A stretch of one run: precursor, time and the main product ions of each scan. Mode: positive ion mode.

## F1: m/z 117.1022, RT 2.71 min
59.049	59
72.045	548
74.096	1000
81.945	60
94.891	46
100.075	469
117.103	236

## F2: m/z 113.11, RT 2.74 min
70.065	418
95.061	1000
96.064	387
96.081	317
113.107	265

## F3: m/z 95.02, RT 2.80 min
53.998	1000
54.034	841
64.034	18
67.029	24
68.050	21

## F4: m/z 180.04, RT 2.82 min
53.039	39
56.965	1000
60.978	21
74.975	31
97.991	66
105.033	307
116.002	162
143.120	26

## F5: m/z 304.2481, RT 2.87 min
53.003	48
55.055	111
69.070	699
71.049	10
83.085	28
91.054	35
111.116	1000
199.168	134

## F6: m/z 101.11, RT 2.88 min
54.969	16
59.061	1000
60.045	216
101.107	181

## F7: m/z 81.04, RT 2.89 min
53.998	340
54.034	1000
72.990	18

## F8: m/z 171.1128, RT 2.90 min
55.054	71
56.050	16
57.057	116
58.065	20
69.070	27
72.045	231
82.965	16
83.085	24
84.081	107
86.879	16
89.071	75
108.080	125
112.076	29
114.092	19
125.108	1000
126.092	28
143.119	17
154.087	27
171.113	897

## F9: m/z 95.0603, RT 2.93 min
53.998	1000
54.034	736
57.005	16
67.029	21
68.050	41
81.943	19
95.060	250

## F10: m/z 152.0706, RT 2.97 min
65.039	170
69.070	40
108.003	26
110.060	1000
111.044	131
134.059	28
152.071	720

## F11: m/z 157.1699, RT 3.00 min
70.065	110
107.995	55
113.107	277
157.171	1000

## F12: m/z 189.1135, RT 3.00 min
62.982	191
64.927	41
66.034	531
87.019	37
107.060	1000
123.965	59
148.087	509
175.935	41
189.113	839

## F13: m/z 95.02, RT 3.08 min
53.998	1000
54.034	708
67.029	17
68.050	36

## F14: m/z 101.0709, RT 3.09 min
59.061	1000
60.045	184
80.894	13
101.071	21

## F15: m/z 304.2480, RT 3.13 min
53.003	46
55.055	96
69.070	708
83.085	32
91.054	31
111.116	1000
199.169	128

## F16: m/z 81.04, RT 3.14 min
53.998	416
54.034	1000

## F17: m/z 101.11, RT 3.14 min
59.061	1000
60.045	159
72.080	15
101.107	228

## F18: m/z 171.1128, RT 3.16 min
55.055	66
56.903	14
57.057	100
58.065	18
69.070	27
72.045	222
83.085	27
84.081	81
89.071	99
108.080	89
112.076	37
114.092	18
125.108	1000
126.092	21
154.087	30
168.810	15
171.113	787

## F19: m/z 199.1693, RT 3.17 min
53.003	127
55.055	181
57.070	25
63.977	15
69.070	1000
71.049	27
74.096	21
83.086	41
102.091	14
111.117	714
158.155	71

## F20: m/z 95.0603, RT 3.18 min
53.998	1000
54.034	788
67.029	15
68.050	19
95.061	168

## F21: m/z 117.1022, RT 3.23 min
72.045	675
74.096	1000
100.075	548
117.103	292

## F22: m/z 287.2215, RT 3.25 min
55.055	117
69.070	1000
80.766	50
111.116	873

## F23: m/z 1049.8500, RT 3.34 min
143.017	35
145.013	14
515.412	1000
516.412	325
517.416	100
518.411	23
532.437	971
533.440	339
534.447	94
535.445	22
537.399	43
538.393	14
560.473	88
561.470	32
647.461	47
648.464	23
663.455	43
664.461	17
680.486	42
681.481	20
708.513	12
750.409	18
752.401	12
801.546	20
802.558	11
1046.854	119
1047.852	83
1049.853	14

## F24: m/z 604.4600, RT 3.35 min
55.018	844
89.005	290
115.021	138
134.138	61
143.016	1000
192.212	86
266.915	81
482.797	82
502.263	76
555.597	81
570.330	81
597.917	83

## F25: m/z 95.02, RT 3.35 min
53.998	1000
54.034	831
74.940	20

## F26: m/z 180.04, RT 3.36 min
55.906	40
56.965	1000
57.026	36
74.975	43
81.900	45
97.991	71
105.033	100
116.002	183

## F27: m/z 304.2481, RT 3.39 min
53.003	55
55.055	100
69.070	821
71.049	14
83.086	18
91.054	45
111.116	1000
199.169	149

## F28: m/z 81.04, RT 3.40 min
53.998	465
54.034	1000

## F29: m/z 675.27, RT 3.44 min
55.055	82
73.028	30
101.060	31
164.177	28
174.186	23
185.901	26
191.082	26
193.094	25
196.070	28
209.076	28
220.069	36
235.079	42
236.088	27
237.094	168
238.103	280
248.087	26
250.104	185
259.092	37
262.104	42
264.079	47
276.117	47
292.149	27
320.142	93
338.156	32
346.127	45
380.200	1000
406.182	164
499.245	243
556.244	44

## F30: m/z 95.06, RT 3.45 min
53.998	1000
54.034	667
55.042	18
67.029	26
95.061	125

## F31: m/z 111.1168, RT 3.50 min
53.003	148
55.055	240
69.070	1000
83.061	40

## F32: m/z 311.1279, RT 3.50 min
53.039	195
65.039	212
79.055	278
82.940	23
91.054	749
95.049	211
103.055	115
105.070	433
107.049	267
108.031	29
115.054	32
119.050	422
119.085	70
121.028	407
128.062	29
131.049	37
131.086	135
155.086	43
163.028	32
163.039	226
175.039	1000
175.112	254
183.080	49
189.055	242
189.882	42
190.869	33
191.034	179
215.071	52
248.878	32
251.071	480
251.094	43
278.813	45
293.117	759

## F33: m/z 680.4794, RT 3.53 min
57.070	33
91.054	15
143.019	14
251.049	15
327.076	64
489.228	12
495.268	39
515.412	1000
516.412	341
517.415	102
518.420	20
532.437	956
533.440	338
534.446	99
535.441	22
537.400	46
538.393	13
551.326	66
560.473	78
561.468	26
607.388	40
647.460	15
663.453	22
680.486	10

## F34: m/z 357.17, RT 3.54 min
65.039	123
67.054	24
83.049	27
91.054	381
93.070	13
109.064	28
119.050	1000
277.164	25

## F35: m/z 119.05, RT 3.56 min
65.039	386
91.054	1000
109.064	64
119.050	553

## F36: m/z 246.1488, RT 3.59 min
58.995	16
65.018	17
71.913	18
79.002	17
94.065	304
111.044	1000
143.073	43
146.060	212
148.034	20
158.096	41
186.091	189
204.103	208
246.149	178

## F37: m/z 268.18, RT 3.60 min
57.070	11
65.039	20
91.055	85
92.058	67
98.984	1000
116.995	44
119.050	157
120.053	189
122.096	11
130.066	19
268.180	34

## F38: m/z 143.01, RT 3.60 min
56.965	30
59.061	31
61.058	23
70.102	25
79.018	34
88.023	56
89.873	26
101.071	166
103.054	39
127.053	43
128.062	1000
141.070	28

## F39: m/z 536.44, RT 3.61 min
55.018	1000
56.021	223
57.022	48
57.070	42
71.086	27
73.028	42
73.047	34
89.005	52
89.060	32
90.009	29
91.002	498
91.058	51
92.005	52
105.070	43
106.996	36
117.017	164
143.016	181
144.021	113
145.013	738
146.015	308
147.018	52
167.054	41
168.192	34
260.139	37
266.997	36
299.061	134

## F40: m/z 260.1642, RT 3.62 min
56.914	19
61.034	24
94.065	418
111.044	1000
113.060	40
141.054	31
146.060	129
158.096	35
186.091	171
204.102	197
228.088	28
260.163	126

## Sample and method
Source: Homo sapiens
MS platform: Q Exactive
Preparation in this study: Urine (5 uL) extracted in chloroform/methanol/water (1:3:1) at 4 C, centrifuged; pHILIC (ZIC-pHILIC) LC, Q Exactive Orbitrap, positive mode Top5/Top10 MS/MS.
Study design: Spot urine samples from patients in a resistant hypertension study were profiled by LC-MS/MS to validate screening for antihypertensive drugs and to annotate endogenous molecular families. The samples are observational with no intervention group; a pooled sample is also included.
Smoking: ExSmoker
Clinical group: resistant hypertension patients
Extract: chloroform/methanol/water (1:3:1)
Method: pHILIC, Q Exactive, positive mode MS/MS
Material: urine
Study: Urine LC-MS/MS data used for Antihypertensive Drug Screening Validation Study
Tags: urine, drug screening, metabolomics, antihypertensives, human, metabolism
